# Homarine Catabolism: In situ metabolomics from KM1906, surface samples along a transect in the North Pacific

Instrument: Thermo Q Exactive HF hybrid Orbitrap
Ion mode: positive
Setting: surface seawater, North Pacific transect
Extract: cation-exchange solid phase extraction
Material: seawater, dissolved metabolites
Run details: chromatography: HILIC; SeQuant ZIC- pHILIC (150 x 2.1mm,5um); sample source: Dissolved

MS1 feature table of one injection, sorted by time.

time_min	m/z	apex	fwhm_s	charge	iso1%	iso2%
8.42	154.057	4.2e4	19	-	-	-
8.42	138.028	2.8e4	19	-	-	-
8.42	156.051	2.3e4	20	-	-	-
8.42	106.053	2.3e4	7	-	-	-
8.42	154.051	2.1e4	27	-	-	-
8.42	258.118	1.9e4	20	-	-	-
8.42	114.067	1.7e4	56	-	-	-
8.42	105.068	1.6e4	60	-	-	-
8.42	128.071	1.4e4	7	-	-	-
8.43	252.145	1.6e4	17	-	-	-
8.45	106.075	2.0e4	117	-	-	-
8.45	98.091	1.8e4	20	-	-	-
8.46	152.057	5.4e4	20	-	-	-
8.46	139.050	5.3e4	27	-	-	-
8.46	193.010	2.5e4	19	-	-	-
8.46	199.018	1.7e4	11	-	-	-
8.46	164.982	1.6e4	40	-	-	-
8.46	112.040	1.5e4	18	-	-	-
8.46	168.069	1.4e4	7	-	-	-
8.48	392.961	1.7e4	7	-	-	-
8.48	200.201	1.6e4	7	-	-	-
8.48	447.348	1.5e4	13	-	-	-
8.48	194.998	1.4e4	9	-	-	-
8.48	304.176	1.4e4	42	-	-	-
8.49	142.080	2.7e4	24	-	-	-
8.49	218.063	2.4e4	18	-	-	-
8.49	276.129	1.7e4	11	-	-	-
8.49	174.039	1.4e4	14	-	-	-
8.49	121.102	1.4e4	7	-	-	-
8.51	210.930	1.7e4	16	-	-	-
8.53	144.063	2.3e4	17	-	-	-
8.53	148.097	2.2e4	52	-	-	-
8.53	125.096	1.7e4	47	-	-	-
8.53	105.070	1.5e4	7	-	-	-
8.53	122.032	1.5e4	12	-	-	-
8.54	141.955	1.4e4	14	-	-	-
8.56	140.034	5.8e4	20	-	-	-
8.56	236.149	3.0e4	16	-	-	-
8.56	178.040	1.9e4	17	-	-	-
8.56	196.081	1.6e4	77	-	-	-
8.56	164.092	1.4e4	8	-	-	-
8.56	142.087	1.4e4	12	-	-	-
8.56	708.513	1.4e4	9	-	-	-
8.57	211.097	1.7e4	32	-	-	-
8.57	479.865	1.7e4	12	-	-	-
8.59	155.118	1.9e4	61	-	-	-
8.60	185.068	3.9e4	29	-	-	-
8.60	71.050	1.4e4	22	-	-	-
8.62	87.064	1.5e4	33	-	-	-
8.62	139.076	1.4e4	10	-	-	-
8.63	180.102	2.7e4	29	-	-	-
8.63	95.019	1.8e4	49	-	-	-
8.65	198.128	1.7e4	49	-	-	-
8.67	165.058	2.2e4	16	-	-	-
8.67	194.998	1.5e4	9	-	-	-
8.67	294.973	1.5e4	10	-	-	-
8.68	141.091	1.8e4	48	-	-	-
8.68	246.099	1.7e4	10	-	-	-
8.68	151.097	1.5e4	44	-	-	-
8.70	160.097	5.5e4	20	-	-	-
8.70	170.101	3.0e4	20	-	-	-
8.70	230.048	2.3e4	19	-	-	-
8.70	79.125	1.4e4	17	-	-	-
8.71	96.056	5.9e4	18	-	-	-
8.71	70.041	3.0e4	6	-	-	-
8.71	106.066	3.0e4	12	-	-	-
8.71	84.081	2.2e4	25	-	-	-
8.71	212.165	2.0e4	40	-	-	-
8.71	134.097	2.0e4	26	-	-	-
8.71	105.069	1.9e4	58	-	-	-
8.71	122.060	1.8e4	24	-	-	-
8.71	108.045	1.8e4	18	-	-	-
8.71	227.297	1.8e4	20	-	-	-
8.71	158.097	1.5e4	30	-	-	-
8.73	85.052	5.3e4	14	-	-	-
8.73	69.045	4.5e4	11	-	-	-
8.73	107.061	3.5e4	11	-	-	-
8.73	113.046	2.9e4	16	-	-	-
8.73	135.067	1.6e4	19	-	-	-
8.73	432.239	1.4e4	13	-	-	-
8.74	125.131	5.3e4	19	-	-	-
8.74	123.056	3.4e4	19	-	-	-
8.74	97.051	2.3e4	12	-	-	-
8.74	213.094	2.1e4	108	-	-	-
8.74	234.134	2.0e4	110	-	-	-
8.74	277.099	1.7e4	25	-	-	-
8.74	101.080	1.6e4	40	-	-	-
8.76	120.056	5.3e4	11	-	-	-
8.76	136.076	2.1e4	34	-	-	-
8.76	136.062	2.0e4	23	-	-	-
8.76	166.087	1.9e4	35	-	-	-
8.76	430.025	1.7e4	43	-	-	-
8.76	268.250	1.6e4	6	-	-	-
8.76	143.107	1.6e4	20	-	-	-
8.76	142.086	1.6e4	9	-	-	-
8.76	150.128	1.5e4	6	-	-	-
8.77	227.291	2.2e4	49	-	-	-
8.77	66.035	2.2e4	50	-	-	-
8.77	131.163	1.9e4	64	-	-	-
8.77	120.066	1.8e4	37	-	-	-
8.77	123.067	1.7e4	28	-	-	-
8.77	68.050	1.6e4	24	-	-	-
8.79	313.176	1.5e4	6	-	-	-
8.79	208.170	1.4e4	9	-	-	-
8.80	212.033	4.6e4	36	-	-	-
8.80	168.946	4.1e4	33	-	-	-
8.80	240.919	3.6e4	33	-	-	-
8.80	84.056	2.9e4	20	-	-	-
8.82	300.885	4.9e4	35	-	-	-
8.82	186.197	1.9e4	47	-	-	-
8.82	252.144	1.6e4	23	-	-	-
8.82	142.996	1.4e4	14	-	-	-
8.84	235.081	6.0e4	187	-	-	-
8.84	314.147	2.0e4	19	-	-	-
8.84	141.984	1.8e4	33	-	-	-
8.84	151.097	1.5e4	10	-	-	-
8.84	109.065	1.4e4	27	-	-	-
8.85	316.189	3.0e4	32	-	-	-
8.85	180.984	2.5e4	12	-	-	-
8.85	144.081	2.2e4	31	-	-	-
8.85	319.055	1.8e4	20	-	-	-
8.85	235.042	1.7e4	14	-	-	-
8.85	144.102	1.6e4	36	-	-	-
8.85	291.069	1.6e4	5	-	-	-
8.85	115.087	1.6e4	20	-	-	-
8.85	275.928	1.6e4	20	-	-	-
8.85	165.139	1.5e4	22	-	-	-
8.87	280.900	1.8e4	40	-	-	-
8.87	143.107	1.6e4	6	-	-	-
8.87	358.878	1.6e4	15	-	-	-
8.87	422.870	1.5e4	20	-	-	-
8.88	137.082	2.1e4	4	-	-	-
8.88	109.077	1.4e4	23	-	-	-
8.88	477.870	1.4e4	15	-	-	-
8.90	127.050	6.4e4	18	-	-	-
8.90	166.975	2.2e4	45	-	-	-
8.90	138.055	2.0e4	6	-	-	-
8.90	122.072	2.0e4	86	-	-	-
8.90	203.956	1.6e4	6	-	-	-
8.90	202.144	1.6e4	39	-	-	-
8.90	117.139	1.5e4	31	-	-	-
8.90	154.086	1.5e4	37	-	-	-
8.91	234.918	3.8e4	26	-	-	-
8.93	60.058	4.4e4	45	-	-	-
8.93	154.050	3.4e4	19	-	-	-
8.93	161.092	2.1e4	21	-	-	-
8.93	162.929	2.0e4	35	-	-	-
8.93	89.060	1.8e4	49	-	-	-
8.93	96.958	1.8e4	30	-	-	-
8.93	395.920	1.8e4	56	-	-	-
8.93	224.128	1.7e4	19	-	-	-
8.93	146.081	1.6e4	38	-	-	-
8.93	395.054	1.5e4	6	-	-	-
8.93	266.100	1.4e4	20	-	-	-
8.94	338.870	3.3e4	31	-	-	-
8.94	213.060	3.0e4	14	-	-	-
8.94	99.092	1.4e4	41	-	-	-
8.96	183.965	6.4e4	17	-	-	-
8.96	137.984	3.7e4	31	-	-	-
8.96	445.165	2.4e4	108	-	-	-
8.96	116.127	1.8e4	10	-	-	-
8.96	185.117	1.6e4	11	-	-	-
8.98	378.863	3.4e4	28	-	-	-
8.98	416.848	2.9e4	24	-	-	-
8.98	279.903	2.4e4	34	-	-	-
8.98	188.027	2.3e4	30	-	-	-
8.98	194.103	1.9e4	16	-	-	-
8.98	438.830	1.8e4	24	-	-	-
8.98	556.843	1.8e4	67	-	-	-
8.98	210.930	1.7e4	58	-	-	-
8.99	100.040	3.8e4	17	-	-	-
8.99	78.956	2.2e4	47	-	-	-
8.99	118.050	1.7e4	14	-	-	-
9.01	250.051	6.1e4	50	-	-	-
9.01	144.928	5.7e4	40	-	-	-
9.01	130.065	1.4e4	15	-	-	-
9.02	156.102	1.5e4	9	-	-	-
9.02	304.900	1.5e4	7	-	-	-
9.02	128.144	1.4e4	34	-	-	-
9.04	73.077	6.4e4	126	-	-	-
9.04	182.048	2.7e4	38	-	-	-
9.04	151.097	2.0e4	40	-	-	-
9.04	130.123	1.9e4	82	-	-	-
9.04	202.922	1.9e4	23	-	-	-
9.04	195.000	1.8e4	7	-	-	-
9.04	183.102	1.6e4	10	-	-	-
9.05	222.950	1.5e4	16	-	-	-
9.07	294.973	1.9e4	14	-	-	-
9.07	397.916	1.9e4	93	-	-	-
9.07	157.029	1.7e4	10	-	-	-
9.07	156.085	1.5e4	16	-	-	-
9.07	182.027	1.5e4	20	-	-	-
9.07	141.051	1.4e4	12	-	-	-
9.08	188.948	1.8e4	7	-	-	-
9.08	243.207	1.4e4	28	-	-	-
9.10	109.077	1.8e4	29	-	-	-
9.10	185.154	1.5e4	21	-	-	-
9.10	152.057	1.5e4	8	-	-	-
9.10	199.127	1.4e4	9	-	-	-
9.12	357.099	2.0e4	29	-	-	-
